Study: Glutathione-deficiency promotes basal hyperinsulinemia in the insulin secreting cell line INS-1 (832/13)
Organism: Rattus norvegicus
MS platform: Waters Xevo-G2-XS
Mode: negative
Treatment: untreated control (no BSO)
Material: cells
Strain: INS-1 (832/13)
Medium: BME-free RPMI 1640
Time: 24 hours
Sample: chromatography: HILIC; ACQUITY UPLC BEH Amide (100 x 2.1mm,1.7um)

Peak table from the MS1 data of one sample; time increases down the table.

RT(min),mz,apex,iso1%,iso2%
3.22,366.066,1.3e4,21,-
3.22,227.069,7.0e3,-,-
3.23,402.042,1.1e4,-,-
3.23,234.929,5.9e3,-,-
3.23,277.186,1.7e4,-,-
3.23,276.184,1.2e4,-,-
3.23,248.973,6.0e3,-,-
3.24,265.049,1.9e4,-,-
3.26,248.021,8.6e3,-,-
3.26,473.144,1.7e4,26,-
3.27,266.034,1.5e4,-,-
3.27,156.041,8.6e3,-,-
3.28,188.083,1.4e4,-,-
3.28,272.163,6.3e3,-,-
3.28,345.109,6.0e3,-,-
3.29,188.080,1.3e4,-,-
3.29,248.970,5.7e3,-,-
3.29,387.166,8.3e3,-,-
3.29,668.435,7.1e3,38,-
3.30,336.898,1.1e4,-,-
3.30,231.076,8.5e3,-,-
3.30,175.017,5.7e3,-,-
3.31,308.140,3.0e4,19,-
3.31,261.054,2.3e4,-,-
3.31,388.106,1.4e4,24,33
3.34,674.386,1.1e4,38,-
3.35,514.284,5.1e4,27,8
3.35,277.104,1.5e4,-,-
3.35,128.890,5.5e4,11,-
3.35,485.090,2.3e4,20,13
3.35,277.107,1.4e4,-,-
3.35,360.934,7.8e3,-,-
3.36,130.888,6.2e4,9,38
3.36,553.122,7.8e3,29,35
3.37,256.958,8.1e3,-,-
3.37,274.879,7.7e3,-,-
3.37,499.310,5.7e3,-,-
3.37,292.891,5.7e3,-,-
3.37,448.520,4.1e4,13,-
3.37,237.090,1.6e4,-,-
3.37,256.962,8.6e3,-,-
3.37,448.693,7.8e3,-,-
3.37,314.101,7.5e3,-,-
3.38,276.103,9.2e3,-,-
3.38,238.186,2.1e4,-,-
3.38,229.156,8.2e3,-,-
3.38,745.363,7.2e3,-,-
3.39,251.078,6.9e3,-,-
3.39,218.091,1.4e4,13,-
3.39,275.090,9.3e3,-,-
3.39,293.150,8.5e3,22,-
3.39,372.106,6.6e3,-,-
3.40,235.146,2.8e4,-,-
3.40,189.052,1.1e4,-,-
3.40,308.201,2.9e4,-,-
3.40,260.069,2.2e4,-,-
3.40,307.197,1.9e4,-,-
3.40,154.946,1.8e4,-,-
3.40,358.198,7.3e3,-,-
3.40,306.193,6.0e3,-,-
3.41,172.956,1.7e4,-,-
3.41,699.219,6.5e3,40,-
3.41,350.183,1.4e4,-,-
3.41,257.145,1.2e4,-,-
3.41,270.218,1.0e4,-,-
3.41,313.236,9.3e3,-,-
3.41,176.039,7.6e3,-,-
3.41,329.258,7.1e3,-,-
3.41,359.170,6.0e3,-,-
3.42,225.172,6.8e4,-,-
3.42,488.090,4.1e4,17,9
3.42,224.064,3.9e4,11,-
3.42,297.077,2.5e4,-,-
3.42,284.042,1.6e4,-,-
3.42,597.306,8.8e3,-,-
3.42,456.207,8.5e3,-,-
3.42,124.006,7.9e3,-,-
3.42,178.017,7.3e3,-,-
3.42,287.143,6.7e4,-,-
3.42,329.093,5.5e4,16,8
3.42,124.991,5.5e4,-,-
3.42,153.002,4.4e4,-,-
3.42,153.999,4.1e4,-,-
3.42,224.168,3.3e4,-,-
3.42,300.039,2.2e4,-,-
3.42,258.056,2.1e4,-,-
3.42,106.980,2.0e4,-,-
3.42,227.066,1.5e4,-,-
3.42,79.956,1.3e4,-,-
3.42,180.033,1.1e4,-,-
3.42,158.027,1.1e4,-,-
3.42,278.162,1.1e4,-,-
3.42,252.088,9.0e3,-,-
3.42,309.100,8.3e3,-,-
3.42,254.078,7.9e3,-,-
3.42,223.167,6.9e3,-,-
3.42,181.028,6.6e3,-,-
3.42,384.135,5.7e3,-,-
3.43,210.017,7.0e4,-,-
3.43,293.182,1.6e4,-,-
3.43,221.128,1.3e4,-,-
3.43,137.986,1.2e4,-,-
3.43,243.134,1.2e4,-,-
3.43,292.178,1.1e4,-,-
3.43,281.092,7.9e3,-,-
3.43,221.994,6.0e3,-,-
3.43,264.037,5.8e3,-,-
3.43,197.957,2.8e4,-,-
3.43,222.990,2.5e4,-,-
3.43,194.048,1.2e4,-,-
3.43,282.956,8.8e3,-,-
3.43,252.940,8.3e3,-,-
3.43,301.930,6.6e3,-,-
3.44,276.930,5.2e4,16,-
3.44,257.924,5.1e4,-,-
3.44,259.921,3.5e4,-,-
3.44,371.103,3.5e4,-,-
3.44,300.968,2.7e4,-,-
3.44,260.919,2.4e4,-,-
3.44,302.928,1.4e4,23,19
3.44,373.101,1.3e4,25,-
3.44,400.101,1.1e4,-,-
3.44,442.140,1.1e4,27,-
3.44,540.177,9.1e3,-,-
3.44,362.894,6.4e3,-,-
3.44,471.137,6.3e3,-,-
3.44,307.065,6.1e3,-,-
3.45,407.278,5.5e4,21,-
3.45,312.908,5.0e4,24,40
3.45,330.918,3.7e4,25,42
3.45,214.913,2.6e4,15,-
3.45,380.905,2.4e4,23,16
3.45,311.911,1.0e4,-,-
3.45,404.942,1.0e4,30,-
3.45,379.908,1.0e4,-,-
3.45,329.921,7.9e3,-,-
3.45,360.934,7.9e3,-,-
3.46,256.962,1.1e4,-,-
3.46,250.980,8.5e3,-,-
3.46,345.253,7.7e3,-,-
3.46,196.996,6.5e3,-,-
3.46,318.888,6.2e3,-,-
3.46,268.900,5.9e3,-,-
3.46,344.250,5.7e3,-,-
3.47,223.039,2.6e4,-,-
3.47,440.872,7.6e3,-,-
3.47,249.054,5.9e4,10,-
3.47,219.045,3.5e4,-,-
3.48,182.011,7.4e3,-,-
3.48,119.035,7.0e3,-,-
3.48,232.922,4.0e4,-,-
3.48,162.042,2.8e4,-,-
3.48,166.834,9.3e3,-,-
3.49,348.055,1.0e4,-,-
3.49,208.933,3.0e4,-,-
3.49,336.898,1.7e4,-,-
3.49,161.841,1.5e4,-,-
3.49,159.844,1.5e4,-,-
3.49,210.930,1.3e4,-,-
3.49,229.119,5.7e3,-,-
3.49,194.904,5.6e3,-,-
3.50,162.838,2.4e4,-,-
3.50,222.076,2.3e4,-,-
3.50,164.837,2.0e4,-,-
3.50,234.923,9.2e3,-,-
3.50,236.054,6.2e3,-,-
3.50,232.925,4.4e4,-,-
3.50,286.910,1.3e4,14,50
3.50,295.104,1.3e4,16,32
3.50,163.838,5.6e3,-,-
3.51,292.178,8.9e3,-,-
3.52,330.168,3.4e4,-,-
3.52,329.164,2.4e4,-,-
3.52,155.910,1.1e4,-,-
3.52,300.040,1.1e4,-,-
3.52,157.907,9.2e3,-,-
3.52,233.059,9.0e3,-,-
3.52,164.071,8.8e4,9,-
3.52,221.058,1.2e4,-,-
3.52,328.160,1.0e4,-,-
3.52,460.304,6.7e3,28,-
3.53,407.279,4.2e4,23,-
3.53,249.145,1.4e4,-,-
3.53,242.120,1.0e4,-,-
3.53,253.155,8.8e3,-,-
3.53,208.061,7.2e4,10,-
3.53,597.184,1.1e4,31,45
3.53,190.285,1.0e4,-,-
3.53,192.990,6.6e3,-,-
3.54,207.162,4.3e4,-,-
3.54,206.159,2.2e4,-,-
3.54,252.442,1.6e4,-,-
3.54,555.350,1.2e4,37,-
3.54,118.040,8.6e3,-,-
3.54,197.129,5.8e3,-,-
3.54,205.156,5.6e3,-,-
3.54,147.031,3.5e4,-,-
3.54,642.362,5.7e3,32,-
3.56,134.893,1.7e4,-,-
3.56,136.891,6.0e3,-,-
3.58,223.039,1.8e4,-,-
3.58,158.008,6.0e3,-,-
3.59,132.010,4.1e4,5,-
3.59,191.978,6.1e3,-,-
3.60,187.040,6.5e4,-,-
3.60,186.044,1.3e4,-,-
3.60,89.022,8.3e3,6,-
3.60,270.976,6.9e3,-,-
3.64,248.973,1.7e4,-,-
3.65,212.223,2.2e4,-,-
3.65,258.918,6.1e3,-,-
3.65,568.268,9.6e3,32,-
3.65,255.232,7.9e3,-,-
3.67,267.067,4.3e4,8,-
3.67,155.045,4.1e4,-,-
3.67,207.114,8.0e3,-,-
3.67,189.033,5.2e4,-,-
3.67,619.286,7.0e3,34,-
3.68,180.051,5.7e3,-,-
3.69,524.297,2.1e4,27,6
3.70,522.281,7.2e3,29,-
3.70,269.108,8.5e3,-,-
3.73,431.226,7.0e3,27,-
3.74,130.086,2.3e4,8,-
3.75,189.039,2.3e4,-,-
3.75,174.076,2.0e4,8,-
3.75,142.049,1.5e4,-,-
3.75,195.810,1.1e4,-,-
3.75,199.804,6.6e3,-,-
3.76,197.807,1.4e4,-,-
3.76,201.070,2.4e4,-,-
3.76,167.082,8.6e3,-,-
3.76,436.102,8.4e3,23,9
3.76,303.019,7.1e3,11,38
3.76,568.267,6.4e3,-,-
3.76,158.027,6.2e3,-,-
3.77,215.069,5.9e3,-,-
3.78,267.067,2.7e4,-,-
3.78,316.097,8.0e3,16,-
3.80,619.289,8.6e4,28,13
3.80,262.091,4.4e4,11,-
3.81,599.320,5.5e4,26,6
3.81,235.039,2.4e4,-,-
3.82,526.165,2.7e4,-,-
3.82,224.067,6.9e3,-,-
3.83,597.303,3.0e4,26,-
3.85,227.103,7.8e3,-,-
3.85,237.138,6.1e4,-,-
3.85,236.133,2.8e4,-,-
3.87,215.081,1.7e4,13,-
3.87,167.012,1.3e4,-,-
3.88,526.286,8.8e3,26,5
3.88,372.133,8.0e3,-,-
3.88,571.289,2.6e4,23,-
3.90,257.819,1.4e4,-,-
3.90,619.288,5.5e4,24,-
3.90,160.841,1.8e4,-,-
3.90,219.845,1.4e4,-,-
3.90,221.841,8.8e3,-,-
3.91,255.821,1.5e4,-,-
3.91,201.024,8.1e3,25,-
3.91,599.319,3.2e4,27,-
3.93,253.048,1.1e4,-,-
3.93,213.077,5.6e4,-,-
3.93,597.301,2.6e4,25,-
3.93,214.071,2.1e4,-,-
3.94,526.395,1.3e4,-,-
3.94,241.168,6.6e3,-,-
3.95,255.232,9.9e3,19,-
3.95,94.979,6.7e3,-,-
3.96,224.067,6.9e3,-,-
3.97,236.076,1.7e4,-,-
3.97,192.050,8.5e3,-,-
3.98,236.079,1.6e4,-,-
3.98,164.309,8.4e4,-,-
3.98,164.919,2.7e4,-,-
3.98,351.129,2.3e4,29,6
3.98,172.097,1.7e4,-,-
3.98,121.029,5.9e3,17,-
3.99,173.101,4.1e4,-,-
3.99,571.286,3.9e4,22,6
3.99,256.057,2.1e4,11,56
3.99,103.054,2.0e4,10,-
3.99,237.090,6.3e3,-,-
3.99,283.029,1.3e4,-,-
3.99,246.074,1.1e4,15,-
4.00,390.142,1.2e4,-,-
4.00,656.397,1.3e4,31,7
4.00,569.272,9.5e3,31,-
4.01,164.304,6.3e4,-,-
4.01,400.102,6.7e3,-,-
4.01,260.073,5.9e3,-,-
4.01,425.122,5.6e3,-,-
4.01,464.301,5.3e4,25,-
4.01,360.175,6.1e3,22,-
4.02,116.049,5.5e4,8,-
4.02,203.340,3.2e4,-,-
4.02,142.065,2.8e4,11,-
4.02,261.041,1.5e4,19,36
4.02,159.092,1.4e4,13,-
4.02,429.153,1.3e4,30,-
4.02,469.142,1.0e4,34,39
4.02,442.140,9.6e3,27,44
4.02,391.136,6.5e3,-,-
4.03,342.166,3.1e4,-,-
4.03,367.105,8.1e4,12,3
4.03,298.141,1.1e4,-,-
4.03,540.177,7.4e3,31,45
4.04,371.103,2.3e4,20,38
4.04,398.106,1.8e4,23,-
4.04,366.107,1.7e4,-,-
4.04,356.157,6.5e3,-,-
4.07,248.970,1.4e4,-,-
4.08,282.082,1.5e4,-,-
4.08,317.147,1.4e4,19,-
4.08,258.922,1.4e4,-,-
4.08,179.054,1.3e4,12,-
4.08,313.097,7.7e3,-,-
4.08,132.867,6.4e3,-,-
4.08,283.163,6.1e4,12,-
4.08,349.126,3.0e4,14,35
4.08,305.146,8.8e3,-,-
4.08,448.194,6.5e3,-,-
4.08,343.170,6.4e3,30,-
4.08,172.957,6.4e3,10,-
4.08,304.142,5.9e3,-,-
4.08,299.139,5.6e3,-,-
4.09,130.350,8.1e4,-,-
4.09,215.033,5.9e4,6,31
4.09,136.107,5.2e4,-,-
4.09,476.260,3.7e4,22,4
4.09,130.843,3.5e4,-,-
4.09,135.103,1.5e4,-,-
4.09,414.244,6.7e3,37,19
4.10,162.838,1.1e4,-,-
4.10,252.072,7.6e3,-,-
4.10,309.029,6.1e3,-,-
4.11,160.841,1.2e4,-,-
4.11,210.155,8.7e3,-,-
4.13,311.183,1.0e4,-,-
4.13,357.065,6.8e3,23,-
4.13,310.181,6.1e3,-,-
4.16,369.177,5.8e3,-,-
4.16,413.204,2.2e4,20,-
4.18,248.970,1.3e4,-,-
4.19,216.115,5.7e3,-,-
4.19,128.034,2.7e4,-,-
4.19,248.973,1.4e4,-,-
4.19,295.105,1.0e4,16,33
4.19,225.144,7.2e3,-,-
4.20,289.131,3.3e4,12,-
4.20,226.150,1.5e4,-,-
4.20,195.134,1.2e4,-,-
4.20,153.065,7.9e4,8,-
4.20,165.032,5.5e4,5,-
4.21,189.065,6.5e3,-,-
4.21,135.048,7.1e3,-,-
4.22,317.148,7.2e3,24,-
4.22,333.122,6.9e4,14,7
4.22,198.074,1.7e4,10,-
4.23,204.019,1.3e4,-,-
4.23,135.103,6.7e3,-,-
4.23,206.017,5.8e3,-,-
4.24,621.263,1.1e4,29,-
4.24,536.172,5.9e3,-,-
4.25,299.457,7.6e4,27,3
4.25,305.157,3.4e4,9,7
4.25,1059.307,7.6e3,45,58
4.25,1144.390,7.4e3,52,-
4.25,643.258,6.9e3,25,28
4.25,637.494,6.5e3,-,-
4.25,468.186,7.4e4,17,14
4.25,721.200,5.1e4,23,31
4.25,904.268,3.3e4,34,38
4.25,975.342,2.4e4,36,42
4.25,130.843,2.3e4,-,-
4.25,819.179,2.0e4,29,43
4.25,890.251,1.7e4,39,44
4.25,1073.318,1.2e4,48,52
4.25,988.227,1.0e4,40,49
4.25,304.154,7.9e3,-,-
4.25,805.164,6.3e3,-,-
4.26,130.350,6.0e4,-,-
4.26,650.128,5.5e4,21,27
4.26,833.194,2.3e4,31,40
4.26,467.059,2.1e4,18,24
4.26,565.037,1.6e4,-,-
4.26,383.098,1.5e4,16,18
4.26,636.109,1.5e4,29,31
4.26,1002.250,1.1e4,35,45
4.26,917.157,9.1e3,32,50
4.26,734.089,7.6e3,25,40
4.26,550.189,7.2e3,25,-
4.26,664.143,7.4e4,20,27
4.26,136.107,2.2e4,-,-
4.26,748.104,1.7e4,24,40
4.27,397.113,2.9e4,18,15
4.27,931.177,8.3e3,37,55
4.27,593.069,8.2e4,16,27
4.27,579.053,5.9e4,15,25
